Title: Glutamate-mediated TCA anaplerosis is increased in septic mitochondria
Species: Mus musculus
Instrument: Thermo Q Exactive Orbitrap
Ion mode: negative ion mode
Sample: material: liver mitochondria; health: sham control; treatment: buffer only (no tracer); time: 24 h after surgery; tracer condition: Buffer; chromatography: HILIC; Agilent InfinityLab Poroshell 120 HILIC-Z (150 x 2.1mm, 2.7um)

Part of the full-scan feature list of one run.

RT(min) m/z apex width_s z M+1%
11.05 101.025 2.1e6 200 - -
11.07 309.110 8.5e5 13 1 17
11.12 94.030 1.6e6 211 1 6
11.12 230.160 9.1e5 19 1 5
11.12 146.025 7.6e5 238 - -
11.12 162.020 6.9e5 200 - -
11.12 163.004 2.7e5 9 - -
11.12 119.025 2.3e5 84 - -
11.12 144.046 2.2e5 8 - -
11.13 134.025 2.8e5 155 - -
11.15 126.905 2.5e6 6 - -
11.15 311.160 5.6e5 18 - -
11.18 263.072 2.0e5 9 - -
11.18 225.036 1.9e5 61 - -
11.20 245.115 3.5e6 13 1 11
11.20 229.070 2.0e6 44 - -
11.20 230.177 5.4e5 79 - -
11.21 117.056 1.9e6 41 - -
11.21 119.035 5.6e5 5 - -
11.21 199.059 4.3e5 49 1 9
11.28 126.905 4.7e6 5 - -
11.29 362.052 3.6e6 10 1 11
11.29 347.041 1.2e6 10 - -
11.29 119.035 5.7e5 3 - -
11.30 384.034 3.9e5 9 1 11
11.31 259.131 2.1e6 13 1 12
11.35 466.269 2.9e5 18 - -
11.40 87.045 4.2e6 6 - -
11.40 119.035 5.3e5 4 - -
11.40 260.024 3.2e5 8 - -
11.41 260.072 5.4e5 13 1 11
11.41 219.045 5.2e5 12 - -
11.45 201.026 1.4e6 51 - -
11.46 331.092 2.1e5 12 - -
11.47 295.095 3.0e5 8 1 17
11.48 309.110 1.2e6 12 1 14
11.49 126.905 2.3e6 4 - -
11.59 73.030 5.0e5 127 - -
11.59 234.136 3.7e5 75 - -
11.62 126.905 3.4e6 4 - -
